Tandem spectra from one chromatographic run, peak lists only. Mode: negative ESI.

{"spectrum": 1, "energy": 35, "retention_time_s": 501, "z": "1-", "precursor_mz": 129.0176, "mass_to_charge": [59.0124, 71.0122, 73.0280, 87.0435, 88.0388, 89.0339, 113.0224, 113.0339, 114.0178, 115.0020], "h": [0.094, 0.107, 0.055, 0.709, 1.000, 0.086, 0.064, 0.066, 0.119, 0.195]}

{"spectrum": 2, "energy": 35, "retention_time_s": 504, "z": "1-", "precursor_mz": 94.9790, "mass_to_charge": [76.9684, 94.9789], "h": [1.000, 0.499]}

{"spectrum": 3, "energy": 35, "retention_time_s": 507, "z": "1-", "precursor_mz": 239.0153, "mass_to_charge": [64.9509, 71.9897, 74.0054, 86.0231, 117.9952, 119.9764, 120.0108, 126.0908, 151.9830, 223.0269], "h": [0.044, 0.021, 0.649, 0.122, 0.039, 0.019, 1.000, 0.015, 0.087, 0.030]}

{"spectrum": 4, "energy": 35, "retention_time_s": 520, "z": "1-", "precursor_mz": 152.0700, "mass_to_charge": [61.0189, 64.9509, 68.9967, 74.0054, 74.0227, 77.0141, 86.0232, 89.0410, 122.0357, 134.0344], "h": [0.419, 0.233, 0.434, 1.000, 0.233, 0.182, 0.212, 0.165, 0.411, 0.202]}

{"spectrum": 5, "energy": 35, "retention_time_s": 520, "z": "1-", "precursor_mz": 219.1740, "mass_to_charge": [219.0757, 219.0989, 219.1293, 219.1741, 219.2087, 219.2582], "h": [0.006, 0.007, 0.011, 1.000, 0.012, 0.011]}

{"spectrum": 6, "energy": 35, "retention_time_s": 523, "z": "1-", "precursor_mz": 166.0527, "mass_to_charge": [68.9942, 74.0222, 79.9557, 80.9636, 94.0281, 105.0361, 122.0231, 122.0313, 122.9656, 166.0527], "h": [0.127, 0.008, 0.359, 0.035, 0.021, 0.011, 0.066, 0.013, 0.011, 1.000]}

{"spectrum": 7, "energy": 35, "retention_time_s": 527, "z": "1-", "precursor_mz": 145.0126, "mass_to_charge": [56.9943, 57.0331, 71.0124, 73.0280, 83.0123, 99.0071, 101.0227, 101.0500, 102.0261, 145.0125], "h": [0.018, 0.061, 0.047, 0.159, 0.020, 0.022, 1.000, 0.026, 0.117, 0.125]}

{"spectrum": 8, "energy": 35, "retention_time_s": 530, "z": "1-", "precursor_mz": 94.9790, "mass_to_charge": [76.9684, 77.9681, 94.9789], "h": [1.000, 0.010, 0.512]}

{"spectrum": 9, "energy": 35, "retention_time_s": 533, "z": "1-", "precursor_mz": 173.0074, "mass_to_charge": [50.9494, 72.9079, 85.0279, 106.9169, 111.0071, 111.0794, 129.1471, 154.9457, 154.9574], "h": [0.142, 0.137, 0.296, 0.146, 0.441, 0.173, 0.161, 1.000, 0.223]}

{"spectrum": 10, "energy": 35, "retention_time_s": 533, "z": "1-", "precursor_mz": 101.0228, "mass_to_charge": [55.9638, 56.9943, 57.0330, 60.9916, 71.0122, 73.0278, 101.0228], "h": [0.028, 1.000, 0.074, 0.528, 0.056, 0.100, 0.443]}

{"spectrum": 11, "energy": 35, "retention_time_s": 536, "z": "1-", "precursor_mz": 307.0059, "mass_to_charge": [57.0331, 85.0279, 87.0071, 101.0227, 111.0072, 129.0176, 145.0966, 147.0283, 187.1072, 191.0182], "h": [0.257, 0.167, 1.000, 0.159, 0.141, 0.759, 0.071, 0.609, 0.577, 0.425]}

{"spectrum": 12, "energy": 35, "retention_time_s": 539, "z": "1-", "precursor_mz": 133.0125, "mass_to_charge": [71.0123, 72.0155, 72.9915, 87.0072, 89.0228, 114.9695, 115.0020, 115.0298, 116.0054, 133.0125], "h": [0.437, 0.035, 0.091, 0.013, 0.072, 0.018, 1.000, 0.010, 0.126, 0.385]}

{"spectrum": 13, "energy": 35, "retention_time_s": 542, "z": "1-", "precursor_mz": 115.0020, "mass_to_charge": [58.9433, 68.9942, 71.0123, 71.0487, 72.0155, 115.0020], "h": [0.017, 0.033, 1.000, 0.044, 0.072, 0.109]}

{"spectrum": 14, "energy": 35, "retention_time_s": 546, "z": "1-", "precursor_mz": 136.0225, "mass_to_charge": [73.0189, 73.9948, 74.0223, 74.9982, 78.9573, 91.0295, 92.0326, 118.0120, 119.0153, 136.0225], "h": [0.221, 0.042, 0.224, 0.050, 0.071, 0.044, 0.033, 1.000, 0.092, 0.433]}

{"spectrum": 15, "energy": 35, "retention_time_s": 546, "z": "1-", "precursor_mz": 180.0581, "mass_to_charge": [51.9342, 78.9573, 92.8652, 96.9678, 118.9499, 130.0482, 136.9604, 163.0486], "h": [0.114, 0.804, 0.132, 0.307, 1.000, 0.142, 0.881, 0.155]}

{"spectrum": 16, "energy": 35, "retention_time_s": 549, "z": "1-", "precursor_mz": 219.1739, "mass_to_charge": [219.0961, 219.1373, 219.1741, 219.2197, 219.2634], "h": [0.006, 0.006, 1.000, 0.006, 0.010]}

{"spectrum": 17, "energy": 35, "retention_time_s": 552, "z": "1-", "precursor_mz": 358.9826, "mass_to_charge": [79.9558, 119.0486, 135.0435, 137.0589, 163.0390, 181.0489, 199.0056, 215.0010, 217.0166, 261.0063], "h": [0.024, 0.028, 0.032, 0.036, 0.022, 0.608, 0.104, 0.037, 0.053, 1.000]}

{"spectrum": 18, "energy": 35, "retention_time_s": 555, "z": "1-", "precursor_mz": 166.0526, "mass_to_charge": [68.9941, 79.9345, 79.9557, 80.9635, 121.0279, 122.0312, 166.0526], "h": [0.211, 0.005, 0.370, 0.035, 0.008, 0.020, 1.000]}

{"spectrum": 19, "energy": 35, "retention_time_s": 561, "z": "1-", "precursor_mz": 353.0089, "mass_to_charge": [111.0073, 156.9347, 183.9715, 211.9672, 236.9014, 237.0345, 254.9124, 265.0297, 309.0194, 353.0089], "h": [0.039, 0.029, 0.047, 0.056, 0.200, 0.156, 0.035, 1.000, 0.328, 0.043]}

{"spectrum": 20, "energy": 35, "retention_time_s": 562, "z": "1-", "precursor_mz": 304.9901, "mass_to_charge": [75.0071, 88.9864, 89.0227, 96.9584, 117.0175, 134.9852, 135.0282, 135.0655], "h": [0.093, 0.015, 0.017, 0.048, 0.012, 0.014, 1.000, 0.012]}

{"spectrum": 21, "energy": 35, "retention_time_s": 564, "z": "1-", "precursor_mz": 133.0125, "mass_to_charge": [71.0122, 72.0155, 72.9915, 87.0073, 89.0228, 114.9674, 115.0020, 115.0329, 116.0054, 133.0125], "h": [0.427, 0.046, 0.080, 0.012, 0.064, 0.014, 1.000, 0.014, 0.141, 0.380]}

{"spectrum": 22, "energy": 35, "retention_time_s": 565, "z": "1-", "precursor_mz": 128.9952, "mass_to_charge": [57.0331, 58.9923, 67.0173, 68.9942, 78.9574, 79.9557, 85.0278, 95.0090, 128.9951], "h": [0.034, 0.788, 0.042, 0.812, 0.078, 0.101, 0.075, 0.021, 1.000]}

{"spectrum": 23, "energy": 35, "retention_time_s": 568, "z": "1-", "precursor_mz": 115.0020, "mass_to_charge": [68.9943, 70.8813, 71.0123, 71.0486, 72.0155, 115.0018], "h": [0.056, 0.021, 1.000, 0.066, 0.029, 0.115]}

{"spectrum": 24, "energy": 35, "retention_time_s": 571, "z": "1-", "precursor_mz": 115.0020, "mass_to_charge": [59.0123, 60.9916, 68.9502, 72.0074, 72.9682, 73.0278, 74.0231], "h": [0.171, 0.897, 0.068, 0.182, 0.284, 1.000, 0.099]}

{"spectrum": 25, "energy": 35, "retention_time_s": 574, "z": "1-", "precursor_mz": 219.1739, "mass_to_charge": [219.0891, 219.1367, 219.1741, 219.2197, 219.2683], "h": [0.013, 0.015, 1.000, 0.006, 0.010]}

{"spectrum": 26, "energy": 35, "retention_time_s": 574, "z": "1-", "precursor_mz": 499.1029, "mass_to_charge": [75.0071, 88.0389, 89.0227, 135.0282, 157.0966, 159.1122, 201.0864, 247.0918, 273.0718, 291.0821], "h": [0.084, 0.051, 0.025, 1.000, 0.046, 0.120, 0.042, 0.025, 0.077, 0.142]}

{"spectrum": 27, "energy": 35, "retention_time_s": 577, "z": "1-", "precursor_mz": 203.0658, "mass_to_charge": [59.0123, 88.0388, 114.0543, 115.0860, 141.0652, 157.0602, 159.0759, 159.1122, 185.0552, 203.0658], "h": [0.027, 0.127, 0.030, 1.000, 0.095, 0.027, 0.486, 0.093, 0.095, 0.114]}

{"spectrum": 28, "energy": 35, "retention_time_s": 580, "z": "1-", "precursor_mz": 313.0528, "mass_to_charge": [114.0544, 126.0156, 154.0470, 215.0513, 225.0847, 241.0668, 267.0461, 285.0570, 295.0409, 313.0510], "h": [0.335, 0.332, 0.478, 0.205, 0.410, 0.858, 1.000, 0.281, 0.218, 0.283]}

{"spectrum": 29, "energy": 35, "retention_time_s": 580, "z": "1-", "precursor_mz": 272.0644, "mass_to_charge": [59.9838, 86.0231, 88.0389, 112.0022, 114.0544, 132.0285, 141.0657, 143.0809, 158.0447, 187.0707], "h": [0.161, 1.000, 0.214, 0.173, 0.837, 0.154, 0.086, 0.087, 0.146, 0.723]}

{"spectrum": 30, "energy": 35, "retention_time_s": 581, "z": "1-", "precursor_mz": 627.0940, "mass_to_charge": [88.0388, 157.0966, 159.1123, 201.0865, 247.0922, 265.0297, 273.0718, 291.0823, 309.0195, 367.9960], "h": [0.284, 0.264, 0.726, 0.295, 0.249, 0.528, 0.573, 1.000, 0.923, 0.172]}

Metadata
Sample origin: Mus musculus
Acquired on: Thermo Q Exactive Orbitrap
Genotype: Akita diabetic dam
Health: diabetic pregnancy (hyperglycemic)
Treatment: 13C-glucose infusion of dam for 3 hours
Material: maternal serum
Time: embryonic day 18
Dataset: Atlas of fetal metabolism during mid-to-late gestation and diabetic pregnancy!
